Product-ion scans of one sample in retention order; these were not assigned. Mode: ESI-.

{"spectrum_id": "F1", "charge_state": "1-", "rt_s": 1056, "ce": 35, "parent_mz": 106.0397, "mz_array": [106.0399, 79.0289, 65.0133, 64.0181], "intensity_array": [100, 1, 16, 12]}

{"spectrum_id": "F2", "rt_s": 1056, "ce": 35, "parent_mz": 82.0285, "mz_array": [82.0286, 66.0085, 65.9973, 64.0180], "intensity_array": [100, 6, 9, 5]}

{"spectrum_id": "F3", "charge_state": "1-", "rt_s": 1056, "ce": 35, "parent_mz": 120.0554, "mz_array": [120.0555, 105.0320, 96.0893, 94.9918, 93.0082, 79.0289, 65.0132], "intensity_array": [100, 1, 1, 5, 1, 4, 3]}

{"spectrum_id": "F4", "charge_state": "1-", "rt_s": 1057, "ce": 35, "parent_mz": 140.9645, "mz_array": [74.9926, 63.9613], "intensity_array": [100, 5]}

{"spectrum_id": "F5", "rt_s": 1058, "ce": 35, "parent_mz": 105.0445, "mz_array": [105.0445, 78.0335, 65.0133, 64.0180, 63.9707, 53.9366, 50.9167], "intensity_array": [100, 2, 6, 28, 1, 1, 1]}

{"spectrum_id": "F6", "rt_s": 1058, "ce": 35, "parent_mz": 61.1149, "mz_array": [60.9918], "intensity_array": [100]}

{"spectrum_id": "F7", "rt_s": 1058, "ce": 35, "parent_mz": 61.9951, "mz_array": [61.9952, 61.9871, 60.9919], "intensity_array": [37, 100, 1]}

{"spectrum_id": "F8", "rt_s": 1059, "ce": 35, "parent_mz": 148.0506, "mz_array": [148.0507, 146.0963, 121.0394, 106.0399, 105.0446, 92.0492, 74.9925, 65.0132], "intensity_array": [36, 11, 6, 13, 6, 6, 100, 11]}

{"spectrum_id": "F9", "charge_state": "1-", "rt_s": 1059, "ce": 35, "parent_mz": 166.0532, "mz_array": [166.0534, 124.0504, 109.0395, 97.0394, 82.0397, 81.0445, 80.9638, 79.9561, 74.9926, 65.0133], "intensity_array": [100, 5, 3, 3, 3, 3, 3, 48, 2, 2]}

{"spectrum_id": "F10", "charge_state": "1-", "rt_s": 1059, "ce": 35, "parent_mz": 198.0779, "mz_array": [198.0774, 172.9760, 171.0668, 157.0508, 156.0558, 144.0554, 132.9831, 130.0399, 74.9925, 65.0132], "intensity_array": [52, 72, 100, 32, 30, 24, 53, 20, 51, 22]}

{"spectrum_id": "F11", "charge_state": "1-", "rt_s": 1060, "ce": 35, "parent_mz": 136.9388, "mz_array": [136.9390, 93.0333, 78.9578, 67.0289], "intensity_array": [100, 1, 6, 1]}

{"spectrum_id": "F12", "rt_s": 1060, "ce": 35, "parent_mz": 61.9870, "mz_array": [61.9952, 61.9872, 60.9919], "intensity_array": [40, 100, 1]}

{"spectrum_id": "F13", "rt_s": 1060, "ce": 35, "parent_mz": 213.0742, "mz_array": [213.0780, 149.1155, 147.0999, 142.0041, 141.0006, 136.0428, 93.0527, 92.0494, 64.9690, 63.9612], "intensity_array": [100, 11, 8, 5, 4, 3, 3, 3, 19, 10]}

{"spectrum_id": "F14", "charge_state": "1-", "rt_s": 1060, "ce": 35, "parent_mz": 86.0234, "mz_array": [86.0235, 72.7749, 69.7118, 68.0129, 62.7123, 53.7974], "intensity_array": [100, 11, 9, 11, 9, 10]}

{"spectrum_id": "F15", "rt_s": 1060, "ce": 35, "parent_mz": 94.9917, "mz_array": [94.9917, 76.9688], "intensity_array": [34, 100]}

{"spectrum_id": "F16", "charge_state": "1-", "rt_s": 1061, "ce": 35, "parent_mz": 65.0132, "mz_array": [65.0132, 64.9690, 64.0054], "intensity_array": [100, 1, 2]}

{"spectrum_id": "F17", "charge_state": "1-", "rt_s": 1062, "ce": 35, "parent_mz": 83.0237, "mz_array": [83.0238, 68.0004, 65.0132], "intensity_array": [100, 1, 2]}

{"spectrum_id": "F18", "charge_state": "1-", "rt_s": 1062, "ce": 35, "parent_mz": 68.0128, "mz_array": [68.0129, 65.9973, 50.0024], "intensity_array": [100, 3, 38]}

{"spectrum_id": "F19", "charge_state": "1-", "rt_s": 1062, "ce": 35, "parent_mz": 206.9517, "mz_array": [206.9519, 188.9409, 132.9832, 74.9926], "intensity_array": [100, 1, 7, 2]}

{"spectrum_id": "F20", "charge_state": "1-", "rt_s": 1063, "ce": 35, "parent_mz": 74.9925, "mz_array": [74.9925], "intensity_array": [100]}

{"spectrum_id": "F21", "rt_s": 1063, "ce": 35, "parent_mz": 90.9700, "mz_array": [90.9701, 74.9896, 64.0180, 63.9579, 59.9661, 55.9121, 53.8965, 50.0024], "intensity_array": [100, 10, 1, 1, 1, 1, 1, 5]}

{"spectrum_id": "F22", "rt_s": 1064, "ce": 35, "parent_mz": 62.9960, "mz_array": [62.9961], "intensity_array": [100]}

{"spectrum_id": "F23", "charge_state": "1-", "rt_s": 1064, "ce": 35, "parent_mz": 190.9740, "mz_array": [190.9741, 164.9385, 150.9584, 132.9833, 111.0075, 108.0554, 90.9700, 74.9926], "intensity_array": [100, 6, 2, 2, 1, 1, 2, 1]}

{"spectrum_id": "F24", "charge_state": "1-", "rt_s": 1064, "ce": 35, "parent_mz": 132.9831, "mz_array": [132.9832, 106.0398, 93.0000, 92.0323, 92.0241, 91.0289, 74.9925, 68.0322, 67.0289, 65.0133], "intensity_array": [100, 1, 3, 1, 1, 3, 9, 1, 1, 2]}

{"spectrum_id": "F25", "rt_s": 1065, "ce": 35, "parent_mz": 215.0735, "mz_array": [215.0737, 149.1156, 148.9610, 147.0999, 144.0082, 143.9998, 142.9964, 93.0527, 66.9648, 65.9570], "intensity_array": [100, 15, 15, 9, 5, 5, 4, 4, 23, 12]}

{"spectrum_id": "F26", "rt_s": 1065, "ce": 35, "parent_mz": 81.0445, "mz_array": [81.0446, 65.0133, 64.0180, 52.0517], "intensity_array": [100, 17, 4, 1]}

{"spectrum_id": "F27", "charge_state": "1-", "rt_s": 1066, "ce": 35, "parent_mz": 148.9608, "mz_array": [148.9609, 106.0398, 74.9925], "intensity_array": [100, 3, 57]}

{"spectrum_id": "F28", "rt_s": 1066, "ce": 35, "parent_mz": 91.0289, "mz_array": [91.0289, 76.0467, 74.9895, 64.0179, 64.0054, 59.9661, 50.0023], "intensity_array": [100, 3, 44, 3, 3, 4, 23]}

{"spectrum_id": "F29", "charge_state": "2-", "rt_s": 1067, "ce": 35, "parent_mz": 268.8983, "mz_array": [312.8882, 294.9174, 268.8985, 243.4223, 242.9227, 242.4229, 229.9319, 221.3237, 194.9293, 74.9925], "intensity_array": [3, 3, 100, 3, 9, 4, 5, 4, 5, 3]}

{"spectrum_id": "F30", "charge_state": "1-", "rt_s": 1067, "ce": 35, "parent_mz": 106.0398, "mz_array": [106.0398, 79.0289, 65.0133, 64.0180], "intensity_array": [100, 1, 15, 11]}

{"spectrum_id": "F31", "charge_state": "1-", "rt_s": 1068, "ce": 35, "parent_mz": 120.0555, "mz_array": [120.0556, 105.0319, 94.9919, 93.0081, 83.0230, 79.0289, 65.9972, 65.0133], "intensity_array": [100, 2, 6, 1, 1, 4, 2, 4]}

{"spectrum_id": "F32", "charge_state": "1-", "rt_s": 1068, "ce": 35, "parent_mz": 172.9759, "mz_array": [172.9760, 154.9589, 154.9469, 146.0351, 132.9832, 132.0557, 119.0240, 91.0289, 90.9701, 74.9925], "intensity_array": [79, 17, 7, 9, 100, 14, 7, 7, 13, 47]}

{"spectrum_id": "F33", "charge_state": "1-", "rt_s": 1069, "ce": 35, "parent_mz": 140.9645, "mz_array": [74.9925, 63.9612], "intensity_array": [100, 6]}

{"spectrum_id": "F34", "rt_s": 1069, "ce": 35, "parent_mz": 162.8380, "mz_array": [146.0348, 136.0505, 121.0508, 121.0397, 120.0555, 120.0429, 95.0601, 82.0398, 81.0445, 65.0133], "intensity_array": [8, 28, 100, 18, 12, 5, 9, 34, 6, 11]}

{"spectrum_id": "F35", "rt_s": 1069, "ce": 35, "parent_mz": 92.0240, "mz_array": [92.0241, 65.0133, 50.0024], "intensity_array": [65, 100, 8]}

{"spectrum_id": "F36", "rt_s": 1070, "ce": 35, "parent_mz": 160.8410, "mz_array": [160.8410, 134.0349, 132.9834, 120.0556, 119.0602, 94.9631, 91.0289, 80.9156, 76.9902, 65.0133], "intensity_array": [14, 22, 8, 6, 8, 10, 6, 100, 8, 12]}

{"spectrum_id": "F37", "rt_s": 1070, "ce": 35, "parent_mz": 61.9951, "mz_array": [61.9952, 61.9872, 60.9919], "intensity_array": [38, 100, 1]}

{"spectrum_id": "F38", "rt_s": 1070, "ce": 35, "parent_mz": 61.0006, "mz_array": [60.9919], "intensity_array": [100]}

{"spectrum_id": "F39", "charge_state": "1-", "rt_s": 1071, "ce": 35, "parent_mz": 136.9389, "mz_array": [136.9390, 93.0333, 79.9561, 78.9578], "intensity_array": [100, 1, 1, 7]}

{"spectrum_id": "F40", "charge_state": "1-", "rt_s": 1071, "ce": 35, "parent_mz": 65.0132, "mz_array": [65.0133, 64.9690, 64.0054], "intensity_array": [100, 1, 2]}

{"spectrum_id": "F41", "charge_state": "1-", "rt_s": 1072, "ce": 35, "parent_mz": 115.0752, "mz_array": [115.0753, 97.9300, 96.0125, 89.0131, 74.9926, 73.0395, 71.0489, 71.0125, 65.0131, 60.9326], "intensity_array": [100, 7, 5, 5, 40, 31, 13, 12, 7, 4]}

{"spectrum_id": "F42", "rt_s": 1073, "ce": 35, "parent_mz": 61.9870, "mz_array": [61.9952, 61.9871, 60.9919], "intensity_array": [39, 100, 1]}

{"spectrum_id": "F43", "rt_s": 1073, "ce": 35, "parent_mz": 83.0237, "mz_array": [83.0238, 65.9973, 65.0133], "intensity_array": [100, 1, 1]}

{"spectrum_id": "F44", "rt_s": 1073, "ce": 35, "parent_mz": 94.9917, "mz_array": [94.9918, 76.9688], "intensity_array": [35, 100]}

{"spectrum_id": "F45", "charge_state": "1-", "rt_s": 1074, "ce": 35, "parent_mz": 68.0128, "mz_array": [68.0129, 65.9973, 50.0024], "intensity_array": [100, 3, 40]}

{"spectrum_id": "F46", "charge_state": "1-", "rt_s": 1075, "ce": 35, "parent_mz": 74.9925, "mz_array": [74.9926], "intensity_array": [100]}

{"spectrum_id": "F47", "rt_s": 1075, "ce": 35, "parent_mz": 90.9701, "mz_array": [90.9701, 74.9895, 64.0180, 59.9661, 50.0024], "intensity_array": [100, 8, 2, 1, 4]}

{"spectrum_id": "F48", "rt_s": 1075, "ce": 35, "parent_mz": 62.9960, "mz_array": [62.9961, 60.9919], "intensity_array": [100, 1]}

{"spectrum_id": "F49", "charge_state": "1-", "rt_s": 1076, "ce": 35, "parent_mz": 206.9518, "mz_array": [206.9518, 132.9834, 74.9926], "intensity_array": [100, 7, 1]}

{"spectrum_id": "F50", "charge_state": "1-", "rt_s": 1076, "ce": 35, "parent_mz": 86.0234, "mz_array": [86.0235, 84.1474, 72.5343, 69.4628, 63.8740, 59.9411, 59.0126, 50.2160], "intensity_array": [100, 6, 7, 7, 7, 6, 10, 6]}

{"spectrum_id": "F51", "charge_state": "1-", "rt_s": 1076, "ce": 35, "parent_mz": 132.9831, "mz_array": [132.9832, 106.0396, 93.0000, 92.0322, 91.0289, 82.0397, 74.9925, 74.9896, 67.0289, 65.0133], "intensity_array": [100, 2, 3, 1, 2, 1, 8, 1, 1, 2]}

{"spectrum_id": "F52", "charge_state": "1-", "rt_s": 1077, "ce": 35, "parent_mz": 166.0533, "mz_array": [166.0536, 124.0506, 109.0396, 97.0396, 96.0555, 82.0398, 81.0446, 80.9639, 79.9561, 74.9926], "intensity_array": [100, 6, 2, 4, 2, 3, 3, 5, 47, 3]}

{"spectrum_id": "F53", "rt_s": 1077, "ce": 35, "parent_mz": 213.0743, "mz_array": [213.0780, 149.1155, 147.0999, 142.0041, 141.0006, 136.0428, 93.0527, 92.0493, 64.9690, 63.9612], "intensity_array": [100, 12, 8, 5, 4, 2, 3, 3, 20, 9]}

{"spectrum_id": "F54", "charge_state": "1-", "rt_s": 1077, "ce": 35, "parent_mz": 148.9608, "mz_array": [148.9609, 106.0400, 74.9926], "intensity_array": [100, 4, 58]}

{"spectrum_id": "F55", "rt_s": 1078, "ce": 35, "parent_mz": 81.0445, "mz_array": [81.0446, 76.0466, 65.0133, 64.0180], "intensity_array": [100, 1, 18, 5]}

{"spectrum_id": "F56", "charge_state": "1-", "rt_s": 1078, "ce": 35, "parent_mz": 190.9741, "mz_array": [190.9741, 172.9638, 164.9386, 150.9587, 132.9832, 111.0075, 90.9701, 87.0075, 74.9925], "intensity_array": [100, 1, 6, 2, 2, 1, 2, 1, 1]}

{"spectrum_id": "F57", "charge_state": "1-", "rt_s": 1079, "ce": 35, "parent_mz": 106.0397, "mz_array": [106.0398, 79.0290, 65.0133, 64.0180], "intensity_array": [100, 1, 13, 10]}

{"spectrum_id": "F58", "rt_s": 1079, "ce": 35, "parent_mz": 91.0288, "mz_array": [91.0289, 75.9611, 74.9895, 64.0181, 59.9660, 50.0024], "intensity_array": [100, 4, 40, 3, 3, 20]}

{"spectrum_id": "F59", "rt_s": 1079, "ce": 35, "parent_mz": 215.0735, "mz_array": [215.0736, 174.9403, 149.1156, 148.9609, 147.0999, 144.0079, 144.0000, 93.0527, 66.9648, 65.9570], "intensity_array": [100, 4, 14, 17, 9, 5, 5, 4, 20, 10]}

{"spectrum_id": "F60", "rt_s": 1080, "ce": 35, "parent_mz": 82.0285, "mz_array": [82.0286, 66.0086, 65.9973, 64.0181, 60.0499, 54.0617], "intensity_array": [100, 6, 10, 6, 1, 1]}

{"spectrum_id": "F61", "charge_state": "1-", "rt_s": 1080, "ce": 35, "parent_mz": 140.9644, "mz_array": [74.9925, 63.9612], "intensity_array": [100, 5]}

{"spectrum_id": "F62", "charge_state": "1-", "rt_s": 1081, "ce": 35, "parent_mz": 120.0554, "mz_array": [120.0555, 105.0319, 94.9918, 93.0082, 84.0284, 79.0289, 77.0132, 65.9972, 65.0132, 61.9872], "intensity_array": [100, 2, 6, 2, 1, 4, 1, 1, 4, 2]}

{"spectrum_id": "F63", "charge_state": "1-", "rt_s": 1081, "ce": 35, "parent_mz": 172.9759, "mz_array": [172.9761, 154.9588, 154.9469, 146.0350, 132.9833, 132.0556, 119.0240, 90.9701, 74.9926, 65.0133], "intensity_array": [91, 18, 7, 8, 100, 14, 6, 14, 48, 10]}

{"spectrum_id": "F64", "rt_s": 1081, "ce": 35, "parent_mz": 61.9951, "mz_array": [61.9952, 61.9871, 60.9919], "intensity_array": [38, 100, 1]}

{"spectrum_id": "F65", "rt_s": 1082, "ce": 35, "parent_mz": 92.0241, "mz_array": [92.0241, 65.0133, 50.0024], "intensity_array": [66, 100, 5]}

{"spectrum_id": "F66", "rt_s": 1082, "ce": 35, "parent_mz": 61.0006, "mz_array": [60.9919], "intensity_array": [100]}

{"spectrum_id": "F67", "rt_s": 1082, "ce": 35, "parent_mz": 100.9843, "mz_array": [74.9927, 60.9919, 58.0286, 56.9945], "intensity_array": [100, 20, 78, 64]}

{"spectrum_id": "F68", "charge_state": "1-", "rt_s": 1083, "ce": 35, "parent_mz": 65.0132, "mz_array": [65.0133, 64.9691, 64.0054], "intensity_array": [100, 1, 2]}

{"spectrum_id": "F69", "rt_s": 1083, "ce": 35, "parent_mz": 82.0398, "mz_array": [82.0398, 66.0085, 65.9973, 64.0180, 59.0233], "intensity_array": [100, 14, 20, 12, 2]}

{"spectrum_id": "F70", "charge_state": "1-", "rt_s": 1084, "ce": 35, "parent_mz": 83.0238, "mz_array": [83.0238, 68.0003, 65.0133, 56.0003], "intensity_array": [100, 1, 2, 1]}

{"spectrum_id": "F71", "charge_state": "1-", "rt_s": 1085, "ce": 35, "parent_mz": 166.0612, "mz_array": [124.0504, 123.0555, 109.0397, 97.0395, 82.0400, 81.0446, 80.9639, 79.9561, 74.9925, 67.0288], "intensity_array": [11, 4, 5, 9, 5, 5, 8, 100, 8, 6]}

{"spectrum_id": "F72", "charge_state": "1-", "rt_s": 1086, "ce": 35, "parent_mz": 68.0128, "mz_array": [68.0129, 65.9973, 50.0024], "intensity_array": [100, 4, 38]}

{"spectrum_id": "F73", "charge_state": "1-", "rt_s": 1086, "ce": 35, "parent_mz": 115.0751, "mz_array": [115.0752, 97.9300, 74.9926, 73.0395, 71.0839, 71.0490, 71.0126, 55.9806, 54.9378], "intensity_array": [100, 4, 42, 24, 4, 17, 8, 4, 4]}

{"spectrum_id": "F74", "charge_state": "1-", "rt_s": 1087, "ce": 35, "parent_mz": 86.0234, "mz_array": [86.0234, 76.0653, 72.8175, 72.7948, 69.7287, 69.4262, 64.1541, 59.1865, 51.4510, 50.8438], "intensity_array": [100, 6, 6, 8, 6, 6, 6, 5, 6, 5]}

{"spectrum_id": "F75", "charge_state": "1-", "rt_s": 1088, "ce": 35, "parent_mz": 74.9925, "mz_array": [74.9925], "intensity_array": [100]}

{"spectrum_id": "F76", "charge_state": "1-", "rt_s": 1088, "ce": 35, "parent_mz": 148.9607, "mz_array": [148.9609, 106.0398, 74.9926], "intensity_array": [100, 3, 59]}

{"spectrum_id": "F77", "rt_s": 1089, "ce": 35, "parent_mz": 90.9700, "mz_array": [90.9701, 75.9611, 74.9895, 64.0691, 64.0181, 59.9660, 50.0024], "intensity_array": [100, 1, 10, 1, 1, 1, 5]}

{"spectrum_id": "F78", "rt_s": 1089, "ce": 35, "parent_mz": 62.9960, "mz_array": [62.9961], "intensity_array": [100]}

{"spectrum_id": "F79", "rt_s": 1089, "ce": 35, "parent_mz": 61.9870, "mz_array": [61.9952, 61.9871, 60.9919], "intensity_array": [41, 100, 1]}

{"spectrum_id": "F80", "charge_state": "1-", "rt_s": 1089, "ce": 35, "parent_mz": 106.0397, "mz_array": [106.0399, 79.0290, 65.0133, 64.0180], "intensity_array": [100, 1, 14, 10]}

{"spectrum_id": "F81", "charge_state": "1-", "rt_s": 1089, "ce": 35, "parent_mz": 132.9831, "mz_array": [132.9832, 106.0399, 105.0446, 93.0000, 92.0322, 91.0289, 82.0398, 74.9926, 67.0289, 65.0133], "intensity_array": [100, 3, 1, 3, 1, 3, 1, 8, 1, 3]}

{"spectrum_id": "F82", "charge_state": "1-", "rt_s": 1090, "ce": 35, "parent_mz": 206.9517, "mz_array": [206.9518, 148.9609, 132.9832, 74.9925], "intensity_array": [100, 1, 6, 1]}

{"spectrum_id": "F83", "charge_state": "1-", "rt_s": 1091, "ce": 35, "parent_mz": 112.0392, "mz_array": [112.0393, 95.9232, 70.0285, 67.0290], "intensity_array": [100, 28, 44, 36]}

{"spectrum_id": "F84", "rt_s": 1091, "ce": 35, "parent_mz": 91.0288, "mz_array": [91.0289, 74.9895, 72.9194, 71.0884, 65.0134, 64.0181, 59.9660, 50.0024], "intensity_array": [100, 29, 2, 2, 2, 4, 3, 24]}

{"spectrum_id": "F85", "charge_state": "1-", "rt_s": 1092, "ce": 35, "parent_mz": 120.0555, "mz_array": [120.0556, 105.0319, 94.9918, 93.0445, 93.0080, 79.0289, 72.8828, 65.9973, 65.0133, 61.9871], "intensity_array": [100, 3, 5, 1, 1, 4, 1, 1, 4, 1]}

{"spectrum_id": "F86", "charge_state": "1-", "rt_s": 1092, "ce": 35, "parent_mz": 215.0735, "mz_array": [215.0735, 174.9403, 149.1155, 148.9609, 147.0998, 144.0080, 143.9997, 93.0527, 66.9648, 65.9570], "intensity_array": [100, 4, 13, 13, 8, 4, 6, 4, 21, 11]}

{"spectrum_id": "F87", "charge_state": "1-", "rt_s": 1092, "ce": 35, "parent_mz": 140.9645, "mz_array": [74.9925, 63.9612], "intensity_array": [100, 6]}

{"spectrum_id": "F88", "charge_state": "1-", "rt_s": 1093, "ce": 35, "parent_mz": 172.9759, "mz_array": [172.9761, 154.9588, 154.9469, 146.0349, 132.9833, 132.0557, 91.0290, 90.9701, 74.9926, 65.0133], "intensity_array": [80, 19, 7, 11, 100, 16, 6, 13, 49, 7]}

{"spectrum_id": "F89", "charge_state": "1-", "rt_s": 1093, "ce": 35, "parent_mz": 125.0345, "mz_array": [125.0347, 83.0238, 78.0959, 67.0289, 65.9972], "intensity_array": [100, 28, 22, 78, 42]}

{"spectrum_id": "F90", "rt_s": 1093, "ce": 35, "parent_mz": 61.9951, "mz_array": [61.9952, 61.9871, 60.9919], "intensity_array": [38, 100, 1]}

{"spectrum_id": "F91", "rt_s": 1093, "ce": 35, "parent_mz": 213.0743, "mz_array": [213.0779, 149.1155, 147.0999, 142.0041, 141.0005, 136.0427, 93.0527, 92.0493, 64.9690, 63.9612], "intensity_array": [100, 12, 8, 4, 4, 3, 4, 3, 20, 10]}

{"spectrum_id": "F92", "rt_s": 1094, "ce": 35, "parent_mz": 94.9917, "mz_array": [94.9918, 76.9688], "intensity_array": [37, 100]}

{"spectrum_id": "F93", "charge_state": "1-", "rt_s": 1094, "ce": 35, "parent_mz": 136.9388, "mz_array": [136.9390, 109.0394, 95.0239, 93.0334, 79.9563, 78.9578, 67.0710, 67.0290], "intensity_array": [100, 1, 1, 1, 1, 8, 1, 1]}

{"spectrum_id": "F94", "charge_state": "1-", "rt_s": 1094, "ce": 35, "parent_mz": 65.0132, "mz_array": [65.0133, 64.9690, 64.0054], "intensity_array": [100, 1, 3]}

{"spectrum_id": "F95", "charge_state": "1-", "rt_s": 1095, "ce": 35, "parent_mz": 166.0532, "mz_array": [166.0536, 124.0505, 109.0395, 97.0396, 82.0399, 81.0446, 80.9639, 79.9561, 74.9925, 65.0132], "intensity_array": [100, 12, 4, 7, 4, 4, 5, 44, 4, 3]}

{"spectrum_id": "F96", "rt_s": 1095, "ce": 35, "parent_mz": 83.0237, "mz_array": [83.0238, 65.0133, 56.0004], "intensity_array": [100, 2, 1]}

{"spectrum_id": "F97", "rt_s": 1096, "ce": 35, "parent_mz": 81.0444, "mz_array": [81.0445, 76.0409, 65.0726, 65.0133, 64.0180], "intensity_array": [100, 1, 1, 17, 5]}

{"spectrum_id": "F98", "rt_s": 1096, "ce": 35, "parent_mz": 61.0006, "mz_array": [60.9918], "intensity_array": [100]}

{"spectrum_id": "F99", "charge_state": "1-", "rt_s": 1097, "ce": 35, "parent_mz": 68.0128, "mz_array": [68.0129, 65.9973, 50.0024], "intensity_array": [100, 3, 38]}

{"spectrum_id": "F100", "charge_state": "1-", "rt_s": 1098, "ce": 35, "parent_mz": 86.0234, "mz_array": [86.0235, 81.1568, 78.2716, 76.4481, 70.1368, 67.2446, 64.5277, 60.5238, 60.3284, 58.9948], "intensity_array": [100, 7, 7, 6, 6, 6, 6, 6, 5, 6]}

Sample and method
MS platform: Q Exactive
Treatment: 13C7,15N-labelled homarine
Time: 96 hours
Material: marine particulate matter on filter
Latitude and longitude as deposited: 48.15 N, 123.01 W
Method: HILIC negative mode DDA
Setting: Puget Sound seawater, 8 m depth, summer
Dose: 90 nM
Project: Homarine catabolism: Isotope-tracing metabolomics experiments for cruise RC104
